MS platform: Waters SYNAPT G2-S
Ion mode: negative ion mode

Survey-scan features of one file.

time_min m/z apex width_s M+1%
1.39 353.074 3.5e2 18 -
1.39 614.162 3.5e2 12 58
1.40 103.040 2.1e3 15 -
1.40 188.046 1.7e3 17 -
1.40 229.069 1.1e3 12 -
1.40 477.180 8.1e2 6 -
1.40 409.192 7.7e2 13 -
1.40 514.184 7.4e2 13 -
1.40 304.070 7.0e2 14 -
1.40 699.252 6.1e2 6 -
1.40 511.116 6.0e2 6 -
1.40 644.152 5.5e2 12 -
1.40 279.995 5.5e2 12 -
1.40 403.175 5.1e2 11 -
1.40 346.137 4.9e2 16 -
1.40 667.259 4.4e2 17 -
1.40 810.378 3.7e2 16 -
1.40 402.041 3.6e2 5 -
1.40 549.094 3.5e2 20 -
1.42 351.151 1.6e3 16 -
1.42 315.101 1.0e3 19 -
1.42 334.049 8.7e2 13 -
1.42 436.144 7.4e2 14 -
1.42 562.269 6.8e2 11 -
1.42 328.032 6.5e2 25 -
1.42 266.062 5.4e2 16 -
1.42 171.028 5.3e2 11 -
1.42 318.086 4.8e2 11 -
1.42 316.106 4.8e2 17 -
1.42 630.256 4.0e2 11 -
1.42 715.345 3.6e2 8 -
1.44 446.195 3.5e3 15 23
1.44 476.092 3.4e3 7 27
1.44 436.239 3.0e3 15 23
1.44 361.106 2.7e3 17 24
1.44 504.227 2.5e3 15 24
1.44 430.223 2.3e3 16 21
1.44 589.316 2.0e3 15 32
1.44 498.074 1.5e3 6 25
1.44 657.301 1.3e3 11 27
1.44 572.214 1.3e3 15 -
1.44 498.210 1.1e3 15 -
1.44 794.287 1.0e3 12 33
1.44 351.077 8.9e2 16 24
1.44 742.391 7.9e2 5 -
1.44 879.371 7.3e2 8 -
1.44 583.299 6.4e2 17 -
1.44 725.288 5.7e2 14 -
1.44 651.285 5.1e2 14 -
1.44 530.242 4.8e2 11 -
1.44 494.199 3.9e2 14 -
1.44 804.363 3.7e2 10 -
1.44 444.199 3.5e2 10 -
1.45 345.134 2.6e3 19 -
1.45 419.138 1.7e3 16 -
1.45 599.271 7.8e2 14 -
1.45 673.149 5.8e2 14 -
1.45 325.999 5.6e2 20 -
1.45 566.199 5.2e2 12 -
1.45 735.247 5.1e2 7 -
1.45 598.289 4.7e2 9 -
1.45 719.272 4.2e2 12 -
1.45 477.153 4.1e2 15 -
1.45 200.058 3.5e2 13 -
1.47 405.115 1.1e3 9 -
1.47 276.018 8.2e2 17 -
1.47 862.275 4.8e2 11 -
1.47 777.186 3.9e2 17 -
1.47 634.184 3.8e2 19 -
1.47 304.104 3.8e2 9 -
1.47 214.109 3.4e2 16 -
1.50 211.001 1.1e3 7 -
1.50 355.184 9.1e2 17 36
1.50 137.036 6.9e2 11 -
1.50 377.166 5.9e2 13 -
1.50 285.167 5.3e2 13 -
1.50 481.108 4.1e2 28 -
1.50 873.359 3.7e2 8 -
1.50 415.204 3.6e2 22 -
1.50 357.042 3.5e2 16 -
1.50 194.906 3.5e2 23 -
1.50 546.095 3.4e2 13 -
1.50 405.066 3.4e2 12 -
1.52 346.056 2.9e3 7 16
1.52 445.215 2.8e3 17 28
1.52 709.198 1.2e3 16 -
1.52 617.084 5.6e2 8 -
1.52 636.117 5.6e2 10 -
1.52 520.073 5.5e2 15 -
1.52 741.136 4.9e2 10 -
1.52 560.147 4.2e2 7 -
1.52 356.125 3.4e2 9 -
1.53 325.107 1.6e3 7 -
1.53 726.300 1.5e3 12 -
1.53 931.270 8.5e2 11 -
1.53 1016.357 5.5e2 7 67
1.53 618.094 5.1e2 7 -
1.53 788.268 3.5e2 18 -
1.53 703.180 3.4e2 16 -
1.55 641.212 2.7e3 12 25
1.55 452.086 2.0e3 11 -
1.55 567.208 1.3e3 12 23
1.55 722.173 1.2e3 4 -
1.55 869.177 1.0e3 5 36
1.55 605.163 9.7e2 9 32
1.55 846.185 7.8e2 8 -
1.55 720.282 6.8e2 10 -
1.55 735.276 6.2e2 12 -
1.55 857.265 5.7e2 4 -
1.55 579.113 4.6e2 8 -
1.55 583.179 4.2e2 19 -
1.55 925.254 4.1e2 5 -
1.55 267.558 3.9e2 7 -
1.57 778.197 2.4e3 9 36
1.57 589.071 1.8e3 6 39
1.57 615.092 1.8e3 7 27
1.57 863.285 1.7e3 6 54
1.57 387.026 1.6e3 5 -
1.57 611.054 1.5e3 7 -
1.57 1137.256 1.3e3 4 59
1.57 1000.268 1.2e3 6 45
1.57 704.191 1.1e3 5 -
1.57 482.119 1.1e3 11 -
1.57 573.128 1.0e3 7 -
1.57 869.169 8.8e2 5 41
1.57 901.111 8.5e2 5 -
1.57 535.152 7.8e2 6 -
1.57 326.033 7.7e2 6 -
1.57 635.193 7.6e2 5 -
1.57 619.103 7.3e2 5 -
1.57 492.169 7.1e2 8 -
1.57 552.191 6.3e2 8 39
1.57 356.969 5.8e2 11 -
1.57 267.638 5.6e2 5 -
1.57 478.106 5.4e2 24 -
1.57 92.026 5.0e2 14 -
1.57 457.180 4.9e2 5 -
1.57 1153.344 4.8e2 5 -
1.57 1068.262 4.6e2 5 -
1.57 267.649 4.6e2 7 -
1.57 967.152 4.4e2 12 -
1.57 226.109 4.3e2 11 -
1.57 427.097 4.0e2 9 -
1.57 177.042 3.8e2 5 -
1.57 764.129 3.6e2 8 -
1.57 771.173 3.6e2 4 -
1.59 556.124 2.4e3 12 -
1.59 379.086 2.2e3 14 18
1.59 872.263 1.9e3 6 42
1.59 719.187 1.5e3 7 34
1.59 915.180 1.3e3 4 34
1.59 588.063 1.0e3 7 -
1.59 366.997 1.0e3 12 -
1.59 573.108 7.1e2 6 -
1.59 414.069 6.9e2 13 -
1.59 779.193 6.8e2 8 -
1.59 493.110 5.1e2 5 -
1.59 983.169 4.5e2 5 -
1.59 687.093 4.5e2 5 -
1.59 514.153 4.4e2 13 -
1.59 641.095 4.1e2 6 -
1.59 421.097 3.7e2 5 -
1.59 613.135 3.5e2 10 -
1.60 693.109 2.1e3 7 27
1.60 403.047 2.0e3 5 19
1.60 397.030 1.4e3 8 -
1.60 572.146 1.1e3 5 -
1.60 683.162 7.9e2 6 -
1.60 1009.246 6.2e2 5 54
1.60 550.107 5.8e2 12 -
1.60 314.122 5.7e2 12 -
1.60 435.160 5.7e2 5 -
1.60 647.101 5.6e2 8 -
1.60 761.094 5.5e2 8 -
1.60 692.098 3.8e2 12 -
1.60 244.119 3.5e2 15 -
1.60 697.204 3.5e2 11 -
1.62 103.040 1.9e3 6 -
1.62 471.035 1.6e3 7 -
1.62 624.108 8.8e2 5 -
1.62 328.137 7.0e2 4 -
1.62 607.267 6.4e2 7 -
1.62 650.189 6.3e2 10 -
1.62 292.140 5.0e2 28 -
1.62 465.015 4.6e2 11 -
1.62 284.111 4.4e2 12 -
1.64 360.127 2.1e3 11 15
1.64 350.072 1.4e3 5 -
1.64 539.021 1.1e3 7 -
1.64 202.108 1.0e3 22 -
1.64 171.028 8.0e2 5 -
1.64 150.043 6.8e2 9 -
1.64 215.054 6.1e2 6 -
1.64 607.009 6.0e2 6 -
1.64 270.096 5.9e2 11 -
1.64 555.154 5.8e2 4 -
1.64 224.057 5.7e2 10 -
1.64 350.098 4.7e2 31 -
1.64 787.173 4.6e2 10 -
1.64 456.966 3.4e2 8 -
